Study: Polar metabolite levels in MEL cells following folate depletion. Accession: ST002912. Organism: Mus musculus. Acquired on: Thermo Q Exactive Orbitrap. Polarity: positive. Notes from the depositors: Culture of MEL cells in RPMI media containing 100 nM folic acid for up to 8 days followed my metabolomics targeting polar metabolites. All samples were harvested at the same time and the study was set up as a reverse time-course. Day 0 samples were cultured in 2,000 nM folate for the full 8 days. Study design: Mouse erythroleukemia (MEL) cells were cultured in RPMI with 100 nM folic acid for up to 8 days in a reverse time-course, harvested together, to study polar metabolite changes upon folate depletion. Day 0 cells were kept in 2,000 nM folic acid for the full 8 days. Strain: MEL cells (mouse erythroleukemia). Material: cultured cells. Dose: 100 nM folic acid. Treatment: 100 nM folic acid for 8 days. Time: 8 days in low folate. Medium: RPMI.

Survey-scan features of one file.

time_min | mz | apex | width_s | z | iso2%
4.83 | 811.668 | 8.3e4 | 7 | - | -
4.83 | 719.577 | 7.6e4 | 29 | - | -
4.83 | 86.060 | 6.2e4 | 10 | - | -
4.83 | 503.421 | 5.9e4 | 14 | - | -
4.83 | 354.227 | 5.3e4 | 4 | - | -
4.83 | 483.408 | 5.2e4 | 6 | - | -
4.86 | 178.118 | 1.6e5 | 22 | - | -
4.86 | 410.174 | 1.5e5 | 12 | - | -
4.86 | 346.161 | 1.1e5 | 23 | - | -
4.86 | 789.617 | 1.1e5 | 9 | - | -
4.86 | 83.060 | 9.1e4 | 6 | - | -
4.86 | 70.065 | 8.6e4 | 145 | - | -
4.86 | 308.043 | 8.6e4 | 21 | - | -
4.86 | 174.040 | 7.6e4 | 9 | - | -
4.86 | 274.201 | 7.0e4 | 4 | - | -
4.86 | 200.128 | 6.8e4 | 6 | - | -
4.86 | 255.087 | 6.2e4 | 4 | - | -
4.86 | 411.046 | 5.4e4 | 4 | - | -
4.86 | 84.508 | 5.4e4 | 10 | - | -
4.86 | 259.982 | 5.4e4 | 6 | - | -
4.86 | 274.165 | 5.2e4 | 13 | - | -
4.88 | 125.071 | 5.9e5 | 22 | - | -
4.88 | 227.139 | 5.8e5 | 92 | - | -
4.88 | 111.081 | 3.2e5 | 10 | - | -
4.88 | 149.060 | 3.0e5 | 20 | - | -
4.88 | 158.090 | 2.2e5 | 19 | - | -
4.88 | 768.588 | 8.7e4 | 20 | - | -
4.88 | 429.279 | 8.0e4 | 6 | - | -
4.88 | 238.180 | 7.8e4 | 16 | - | -
4.88 | 314.269 | 7.6e4 | 7 | - | -
4.88 | 90.055 | 7.6e4 | 13 | - | -
4.88 | 84.509 | 7.1e4 | 7 | - | -
4.88 | 229.082 | 6.3e4 | 6 | - | -
4.88 | 283.165 | 6.1e4 | 4 | - | -
4.88 | 414.246 | 5.5e4 | 12 | - | -
4.88 | 262.144 | 5.5e4 | 6 | - | -
4.88 | 383.217 | 5.2e4 | 10 | - | -
4.88 | 416.373 | 5.2e4 | 6 | - | -
4.90 | 103.054 | 2.6e5 | 19 | - | -
4.90 | 171.103 | 2.1e5 | 19 | - | -
4.90 | 169.084 | 1.8e5 | 17 | - | -
4.90 | 131.049 | 1.3e5 | 20 | - | -
4.90 | 420.201 | 1.2e5 | 13 | - | -
4.90 | 188.068 | 1.0e5 | 13 | - | -
4.90 | 91.743 | 9.4e4 | 32 | - | -
4.90 | 189.087 | 9.4e4 | 32 | - | -
4.90 | 201.087 | 8.7e4 | 30 | - | -
4.90 | 704.521 | 8.6e4 | 12 | - | -
4.90 | 221.115 | 8.2e4 | 7 | - | -
4.90 | 747.572 | 8.0e4 | 33 | - | -
4.90 | 125.098 | 7.8e4 | 6 | - | -
4.90 | 121.078 | 7.3e4 | 9 | - | -
4.90 | 281.174 | 6.6e4 | 17 | - | -
4.90 | 809.587 | 6.5e4 | 6 | - | -
4.90 | 780.551 | 6.5e4 | 6 | - | -
4.90 | 454.134 | 6.4e4 | 10 | - | -
4.90 | 774.599 | 6.3e4 | 7 | - | -
4.90 | 464.161 | 5.7e4 | 9 | - | -
4.93 | 166.094 | 2.7e5 | 7 | - | -
4.93 | 210.050 | 2.4e5 | 20 | - | -
4.93 | 220.077 | 2.0e5 | 17 | - | -
4.93 | 174.107 | 1.4e5 | 17 | - | -
4.93 | 198.096 | 9.9e4 | 13 | - | -
4.93 | 107.049 | 8.1e4 | 9 | - | -
4.93 | 404.218 | 6.5e4 | 14 | 1 | -
4.93 | 260.160 | 6.5e4 | 4 | - | -
4.93 | 255.087 | 6.2e4 | 6 | - | -
4.93 | 702.539 | 5.6e4 | 12 | - | -
4.93 | 141.066 | 5.6e4 | 6 | - | -
4.93 | 117.139 | 5.5e4 | 7 | - | -
4.93 | 330.191 | 5.5e4 | 4 | - | -
4.95 | 166.080 | 3.2e5 | 10 | - | -
4.95 | 167.084 | 1.6e5 | 17 | - | -
4.95 | 168.090 | 1.6e5 | 19 | - | -
4.95 | 114.073 | 8.6e4 | 13 | - | -
4.95 | 137.065 | 8.4e4 | 32 | - | -
4.95 | 358.222 | 7.3e4 | 26 | - | -
4.95 | 176.176 | 7.3e4 | 13 | - | -
4.95 | 740.521 | 6.7e4 | 12 | - | -
4.95 | 133.134 | 5.3e4 | 6 | - | -
4.95 | 278.171 | 5.2e4 | 4 | - | -
4.98 | 140.079 | 2.4e5 | 19 | - | -
4.98 | 255.128 | 9.7e4 | 6 | - | -
4.98 | 263.081 | 5.3e4 | 6 | - | -
5.00 | 166.095 | 2.3e5 | 9 | - | -
5.00 | 269.135 | 1.2e5 | 19 | - | -
5.02 | 270.119 | 2.6e5 | 19 | 1 | -
5.02 | 335.192 | 1.2e5 | 25 | - | -
5.05 | 254.125 | 6.1e5 | 20 | - | -
5.05 | 166.098 | 9.0e4 | 58 | - | -
5.05 | 789.618 | 6.8e4 | 13 | - | -
5.05 | 740.521 | 6.7e4 | 22 | - | -
5.05 | 168.158 | 6.6e4 | 7 | - | -
5.05 | 155.118 | 5.9e4 | 16 | - | -
5.05 | 209.154 | 5.8e4 | 25 | - | -
5.07 | 253.117 | 3.8e5 | 18 | - | -
5.07 | 160.181 | 7.0e4 | 26 | - | -
5.07 | 257.153 | 6.4e4 | 7 | - | -
5.10 | 143.040 | 6.2e4 | 10 | - | -
5.12 | 173.128 | 6.0e4 | 13 | - | -
5.13 | 308.117 | 9.1e4 | 16 | 2 | -
5.17 | 155.056 | 3.8e5 | 26 | - | -
5.17 | 131.162 | 8.7e4 | 19 | - | -
5.17 | 212.149 | 7.7e4 | 22 | - | -
5.17 | 144.065 | 7.2e4 | 36 | - | -
5.17 | 212.091 | 6.9e4 | 6 | - | -
5.17 | 190.126 | 6.5e4 | 28 | - | -
5.17 | 280.162 | 5.5e4 | 15 | - | -
5.17 | 127.087 | 5.2e4 | 19 | - | -
5.17 | 137.071 | 5.1e4 | 9 | - | -
5.19 | 276.195 | 5.3e5 | 249 | - | -
5.19 | 155.081 | 1.0e5 | 28 | - | -
5.19 | 149.014 | 8.0e4 | 38 | - | -
5.19 | 236.164 | 6.1e4 | 15 | - | -
5.19 | 210.134 | 5.8e4 | 17 | - | -
5.19 | 355.368 | 5.2e4 | 17 | - | -
5.22 | 237.108 | 9.4e4 | 12 | - | -
5.22 | 171.186 | 8.2e4 | 29 | - | -
5.22 | 164.067 | 5.4e4 | 20 | - | -
5.24 | 127.123 | 9.4e4 | 17 | - | -
5.24 | 125.107 | 6.8e4 | 19 | - | -
5.24 | 132.066 | 6.7e4 | 13 | - | -
5.24 | 120.066 | 5.3e4 | 16 | - | -
5.24 | 172.153 | 5.2e4 | 12 | - | -
5.27 | 187.120 | 1.8e5 | 17 | - | -
5.27 | 113.054 | 7.3e4 | 19 | - | -
5.27 | 143.040 | 5.2e4 | 9 | - | -
5.27 | 455.188 | 1.9e5 | 14 | - | -
5.29 | 120.102 | 1.1e5 | 15 | - | -
5.29 | 243.206 | 5.4e4 | 6 | - | -
5.29 | 142.086 | 5.2e4 | 9 | - | -
5.32 | 148.025 | 7.7e4 | 65 | - | -
5.32 | 163.133 | 6.8e4 | 28 | - | -
5.32 | 364.136 | 1.1e5 | 80 | - | -
5.34 | 143.154 | 5.0e5 | 280 | 1 | -
5.34 | 179.068 | 2.0e5 | 23 | - | -
5.34 | 648.462 | 7.0e4 | 32 | - | -
5.34 | 148.097 | 5.9e4 | 35 | - | -
5.34 | 340.212 | 5.1e4 | 20 | - | -
5.36 | 708.512 | 3.6e5 | 310 | - | -
5.36 | 183.149 | 1.7e5 | 151 | - | -
5.36 | 182.104 | 1.5e5 | 16 | - | -
5.36 | 85.076 | 1.1e5 | 43 | - | -
5.36 | 164.045 | 7.9e4 | 12 | - | -
5.36 | 203.183 | 7.1e4 | 17 | - | -
5.36 | 200.092 | 7.0e4 | 30 | - | -
5.36 | 170.118 | 6.7e4 | 20 | - | -
5.36 | 250.080 | 6.3e4 | 10 | - | -
5.36 | 100.076 | 6.0e4 | 6 | - | -
5.36 | 198.149 | 5.7e4 | 10 | - | -
5.36 | 126.128 | 5.6e4 | 12 | - | -
5.36 | 258.170 | 5.2e4 | 7 | - | -
5.36 | 262.144 | 5.2e4 | 14 | - | -
5.36 | 250.128 | 5.2e4 | 19 | - | -
5.39 | 172.116 | 5.2e5 | 318 | - | -
5.39 | 173.092 | 3.1e5 | 17 | - | -
5.39 | 261.121 | 7.7e4 | 19 | - | -
5.39 | 172.097 | 6.6e4 | 32 | - | -
5.39 | 155.118 | 6.6e4 | 14 | - | -
5.41 | 330.060 | 1.2e5 | 53 | - | -
5.41 | 273.157 | 1.1e5 | 13 | - | -
5.41 | 132.095 | 1.1e5 | 13 | - | -
5.41 | 268.140 | 1.0e5 | 12 | - | -
5.41 | 550.629 | 6.9e4 | 16 | - | -
5.41 | 255.145 | 6.1e4 | 4 | - | -
5.41 | 308.186 | 6.0e4 | 7 | - | -
5.41 | 133.133 | 5.3e4 | 7 | - | -
5.44 | 82.014 | 8.2e4 | 42 | - | -
5.44 | 127.087 | 6.8e4 | 9 | - | -
5.46 | 165.114 | 1.1e5 | 58 | - | -
5.46 | 257.153 | 9.3e4 | 7 | - | -
5.46 | 155.107 | 8.3e4 | 72 | - | -
5.46 | 180.102 | 6.6e4 | 13 | - | -
5.46 | 772.584 | 6.5e4 | 23 | - | -
5.48 | 132.098 | 4.6e5 | 12 | - | -
5.48 | 96.081 | 1.8e5 | 251 | - | -
5.48 | 138.122 | 1.3e5 | 23 | - | -
5.48 | 111.055 | 1.2e5 | 19 | - | -
5.48 | 251.981 | 1.2e5 | 16 | - | -
5.48 | 206.066 | 1.0e5 | 14 | - | -
5.48 | 198.112 | 9.9e4 | 175 | - | -
5.48 | 212.091 | 9.8e4 | 14 | - | -
5.48 | 774.599 | 8.7e4 | 9 | - | -
5.48 | 258.108 | 7.5e4 | 12 | - | -
5.48 | 199.049 | 7.2e4 | 32 | - | -
5.48 | 391.219 | 6.8e4 | 14 | - | -
5.48 | 614.483 | 6.1e4 | 22 | - | -
5.51 | 243.170 | 4.3e5 | 22 | - | -
5.51 | 234.077 | 2.9e5 | 243 | - | -
5.51 | 176.066 | 2.6e5 | 19 | - | -
5.51 | 209.092 | 2.3e5 | 22 | - | -
5.51 | 241.059 | 1.3e5 | 196 | - | -
5.51 | 308.091 | 1.0e5 | 12 | - | -
5.51 | 144.102 | 8.8e4 | 22 | - | -
5.51 | 770.604 | 8.6e4 | 9 | - | -
5.51 | 290.134 | 8.3e4 | 25 | - | -
5.51 | 184.133 | 8.2e4 | 36 | - | -
5.51 | 789.616 | 8.0e4 | 26 | - | -
5.51 | 719.577 | 7.1e4 | 10 | - | -
5.51 | 333.129 | 6.9e4 | 12 | - | -
5.51 | 126.128 | 6.0e4 | 13 | - | -
5.51 | 253.979 | 5.5e4 | 3 | - | -
5.51 | 294.206 | 5.4e4 | 4 | - | -
5.51 | 517.421 | 5.2e4 | 14 | - | -
5.53 | 370.233 | 2.4e5 | 18 | 1 | -
5.53 | 250.051 | 1.3e5 | 10 | - | -
5.53 | 156.077 | 9.0e4 | 49 | - | -
5.53 | 411.179 | 7.6e4 | 4 | - | -
5.53 | 188.092 | 6.7e4 | 46 | - | -
5.53 | 476.454 | 5.7e4 | 9 | - | -
5.53 | 189.087 | 5.6e4 | 12 | - | -
5.53 | 283.190 | 5.6e4 | 7 | - | -
5.53 | 277.151 | 5.2e4 | 10 | - | -
5.53 | 343.295 | 5.2e4 | 51 | - | -
5.54 | 259.982 | 5.7e4 | 9 | - | -
5.56 | 469.436 | 2.1e5 | 18 | - | -
5.56 | 144.927 | 8.6e4 | 22 | - | -
5.56 | 154.084 | 7.0e4 | 16 | - | -
5.56 | 256.165 | 5.9e4 | 10 | - | -
5.56 | 326.193 | 5.6e4 | 10 | - | -
5.56 | 209.154 | 5.5e4 | 7 | - | -
5.56 | 295.154 | 5.2e4 | 9 | - | -
5.58 | 236.124 | 2.8e5 | 22 | - | -
5.58 | 221.092 | 2.0e5 | 20 | - | -
5.58 | 174.998 | 1.9e5 | 136 | - | -
5.58 | 133.099 | 1.4e5 | 19 | - | -
5.58 | 810.598 | 9.2e4 | 14 | - | -
5.58 | 241.093 | 8.7e4 | 14 | - | -
5.58 | 372.154 | 8.2e4 | 10 | - | -
5.58 | 748.613 | 6.3e4 | 25 | - | -
5.58 | 294.154 | 6.0e4 | 4 | - | -
5.58 | 692.558 | 5.8e4 | 10 | - | -
5.58 | 209.069 | 5.8e4 | 6 | - | -
5.58 | 399.347 | 5.6e4 | 7 | - | -
5.58 | 314.269 | 5.6e4 | 4 | - | -
5.58 | 747.572 | 5.4e4 | 6 | - | -
5.58 | 288.217 | 5.2e4 | 6 | - | -
5.58 | 275.233 | 5.2e4 | 9 | - | -
5.58 | 132.052 | 5.2e4 | 10 | - | -
5.58 | 323.145 | 7.8e4 | 11 | - | -
5.60 | 190.107 | 4.8e5 | 89 | - | -
5.60 | 186.149 | 1.6e5 | 185 | - | -
5.60 | 252.102 | 1.5e5 | 16 | - | -
5.60 | 228.123 | 1.1e5 | 56 | - | -
5.60 | 139.125 | 9.4e4 | 16 | - | -
5.60 | 570.457 | 8.1e4 | 27 | - | -
5.60 | 172.153 | 6.9e4 | 36 | - | -
5.60 | 227.103 | 6.8e4 | 27 | - | -
5.60 | 244.174 | 6.7e4 | 16 | - | -
5.60 | 238.180 | 6.7e4 | 22 | - | -
5.60 | 721.593 | 6.6e4 | 10 | - | -
5.60 | 704.521 | 6.0e4 | 7 | - | -
5.60 | 203.184 | 5.9e4 | 9 | - | -
5.60 | 256.227 | 5.6e4 | 13 | - | -
5.60 | 425.301 | 5.6e4 | 14 | - | -
5.60 | 270.075 | 5.5e4 | 4 | - | -
5.63 | 141.123 | 1.0e5 | 14 | - | -
5.63 | 203.103 | 8.7e4 | 39 | - | -
5.63 | 216.058 | 8.5e4 | 20 | - | -
5.63 | 171.186 | 7.3e4 | 53 | - | -
5.63 | 470.440 | 7.0e4 | 17 | - | -
5.63 | 132.061 | 6.9e4 | 12 | - | -
5.63 | 354.124 | 6.8e4 | 80 | - | -
5.63 | 156.138 | 6.2e4 | 7 | - | -
5.63 | 378.358 | 5.6e4 | 6 | - | -
5.63 | 253.979 | 5.2e4 | 7 | - | -
5.65 | 83.060 | 1.2e5 | 58 | - | -
5.65 | 281.086 | 1.1e5 | 13 | - | -
5.65 | 125.107 | 6.9e4 | 35 | - | -
5.65 | 137.065 | 6.5e4 | 16 | - | -
5.65 | 156.102 | 5.5e4 | 9 | - | -
5.65 | 297.242 | 5.3e4 | 9 | - | -
5.66 | 254.175 | 7.3e4 | 71 | - | -
5.68 | 133.133 | 6.5e4 | 12 | - | -
5.68 | 272.138 | 5.7e4 | 26 | - | -
5.70 | 247.166 | 1.1e5 | 88 | - | -
5.70 | 228.142 | 6.3e4 | 32 | - | -
5.70 | 496.420 | 5.5e4 | 4 | - | -
5.70 | 163.133 | 5.2e4 | 7 | - | -
5.72 | 128.045 | 1.8e5 | 16 | - | -
5.72 | 88.051 | 1.6e5 | 16 | - | -
5.72 | 286.212 | 9.3e4 | 10 | - | -
5.72 | 257.153 | 8.6e4 | 20 | - | -
5.72 | 162.069 | 7.4e4 | 7 | - | -
5.72 | 180.102 | 6.9e4 | 22 | - | -
5.72 | 288.112 | 6.8e4 | 17 | - | -
5.75 | 344.163 | 1.4e5 | 27 | - | -
5.75 | 148.097 | 7.8e4 | 10 | - | -
5.75 | 143.040 | 6.6e4 | 7 | - | -
5.75 | 76.076 | 6.6e4 | 13 | - | -
5.75 | 169.170 | 6.3e4 | 10 | - | -
5.75 | 170.118 | 6.1e4 | 23 | - | -
5.75 | 373.242 | 5.3e4 | 27 | - | -
5.75 | 173.128 | 5.2e4 | 7 | - | -
5.77 | 207.124 | 7.4e4 | 13 | - | -
5.77 | 184.133 | 5.8e4 | 12 | - | -
5.80 | 390.204 | 5.4e4 | 4 | - | -
5.80 | 339.141 | 5.2e4 | 12 | - | -
5.82 | 165.114 | 7.4e4 | 16 | - | -
5.82 | 138.055 | 7.2e4 | 13 | - | -
5.82 | 237.108 | 6.1e4 | 6 | - | -
5.82 | 252.053 | 5.8e4 | 7 | - | -
5.82 | 164.067 | 5.6e4 | 6 | - | -
5.82 | 314.196 | 5.2e4 | 4 | - | -
5.84 | 297.165 | 3.2e5 | 19 | 1 | -
5.84 | 130.086 | 2.1e5 | 23 | - | -
5.84 | 162.069 | 1.8e5 | 14 | - | -
5.84 | 246.133 | 9.2e4 | 29 | - | -
5.84 | 285.108 | 7.8e4 | 20 | - | -
5.84 | 238.228 | 6.8e4 | 26 | - | -
5.84 | 118.123 | 6.1e4 | 6 | - | -
5.84 | 260.186 | 5.6e4 | 13 | - | -
5.84 | 190.126 | 5.5e4 | 7 | - | -
5.87 | 200.151 | 6.6e4 | 6 | - | -
5.89 | 113.054 | 4.6e5 | 16 | - | -
5.89 | 252.108 | 1.8e5 | 20 | - | -
5.89 | 273.119 | 1.8e5 | 12 | - | -
5.89 | 274.089 | 1.4e5 | 22 | - | -
5.89 | 211.200 | 1.1e5 | 158 | - | -
5.89 | 471.105 | 8.2e4 | 22 | - | -
5.89 | 648.462 | 6.2e4 | 23 | - | -
5.92 | 143.056 | 2.4e5 | 14 | - | -
5.92 | 115.061 | 1.9e5 | 17 | - | -
5.92 | 417.040 | 1.1e5 | 111 | - | -
5.92 | 336.311 | 7.0e4 | 6 | - | -
5.92 | 153.051 | 5.8e4 | 14 | - | -
5.92 | 390.204 | 5.3e4 | 7 | - | -
5.94 | 238.104 | 2.4e5 | 13 | - | -
5.94 | 162.083 | 1.3e5 | 16 | - | -
5.94 | 300.120 | 1.1e5 | 6 | - | -
5.94 | 91.743 | 9.1e4 | 20 | - | -
5.94 | 360.977 | 8.2e4 | 32 | - | -
5.94 | 383.202 | 7.9e4 | 19 | - | -
5.94 | 138.055 | 7.2e4 | 11 | - | -
5.94 | 133.133 | 6.8e4 | 19 | - | -
5.94 | 296.258 | 6.2e4 | 6 | - | -
5.94 | 129.139 | 6.0e4 | 22 | - | -
5.94 | 298.061 | 5.4e4 | 6 | - | -
5.94 | 86.060 | 5.2e4 | 12 | - | -
5.96 | 116.071 | 6.9e5 | 29 | 1 | -
5.96 | 126.054 | 6.2e5 | 17 | - | -
5.96 | 194.085 | 3.5e5 | 65 | - | -
5.96 | 128.059 | 3.0e5 | 19 | - | -
5.96 | 132.096 | 2.3e5 | 12 | - | -
5.96 | 415.042 | 1.8e5 | 178 | - | -
5.96 | 131.162 | 1.6e5 | 27 | - | -
5.96 | 134.032 | 1.2e5 | 13 | - | -
5.96 | 116.045 | 1.2e5 | 14 | - | -
5.96 | 113.048 | 1.1e5 | 17 | - | -
5.96 | 139.113 | 1.0e5 | 9 | - | -
5.96 | 141.123 | 1.0e5 | 19 | - | -
5.96 | 218.113 | 9.9e4 | 29 | - | -
5.96 | 206.040 | 9.0e4 | 22 | - | -
5.96 | 227.103 | 8.2e4 | 10 | - | -
5.96 | 149.014 | 8.1e4 | 22 | - | -
5.96 | 203.184 | 7.4e4 | 10 | - | -
5.96 | 311.185 | 7.3e4 | 5 | - | -
5.96 | 282.221 | 6.8e4 | 6 | - | -
5.96 | 252.054 | 6.8e4 | 4 | - | -
5.96 | 267.195 | 6.4e4 | 10 | - | -
5.96 | 301.285 | 5.6e4 | 4 | - | -
5.96 | 340.258 | 5.4e4 | 4 | - | -
5.99 | 145.050 | 7.2e5 | 26 | - | -
5.99 | 132.097 | 1.9e5 | 9 | - | -
5.99 | 620.436 | 1.3e5 | 30 | - | -
5.99 | 163.073 | 1.1e5 | 20 | - | -
5.99 | 720.588 | 9.8e4 | 20 | - | -
5.99 | 346.259 | 8.5e4 | 10 | - | -
5.99 | 86.098 | 7.9e4 | 6 | - | -
5.99 | 132.062 | 7.8e4 | 10 | - | -
5.99 | 344.228 | 7.4e4 | 69 | - | -
5.99 | 131.053 | 7.0e4 | 19 | - | -
5.99 | 359.204 | 6.3e4 | 4 | - | -
5.99 | 354.285 | 5.9e4 | 4 | - | -
5.99 | 118.050 | 5.1e4 | 7 | - | -
6.01 | 167.154 | 6.1e5 | 254 | - | -
6.01 | 370.233 | 2.5e5 | 20 | 1 | -
6.01 | 184.058 | 2.1e5 | 20 | - | -
6.01 | 170.096 | 1.6e5 | 221 | - | -
6.01 | 252.102 | 1.4e5 | 16 | - | -
6.01 | 183.169 | 1.2e5 | 196 | - | -
6.01 | 400.243 | 7.0e4 | 12 | - | -
6.01 | 250.051 | 6.5e4 | 6 | - | -
6.01 | 261.121 | 6.2e4 | 23 | - | -
6.01 | 342.169 | 5.4e4 | 7 | - | -
6.01 | 359.290 | 5.1e4 | 6 | - | -
6.04 | 87.100 | 3.7e5 | 22 | - | -
6.04 | 84.044 | 3.0e5 | 24 | - | -
6.04 | 132.107 | 2.4e5 | 11 | - | -
6.04 | 469.436 | 1.9e5 | 22 | - | -
6.04 | 139.125 | 8.3e4 | 9 | - | -
6.04 | 304.150 | 7.5e4 | 6 | - | -
6.04 | 372.154 | 5.5e4 | 9 | - | -
6.04 | 187.126 | 5.4e4 | 7 | - | -
6.04 | 268.104 | 5.2e4 | 4 | - | -
6.06 | 173.056 | 1.2e5 | 36 | - | -
6.06 | 134.109 | 7.6e4 | 17 | - | -
6.06 | 200.128 | 7.4e4 | 10 | - | -
6.06 | 291.070 | 7.0e4 | 7 | - | -
6.06 | 307.044 | 5.9e4 | 4 | - | -
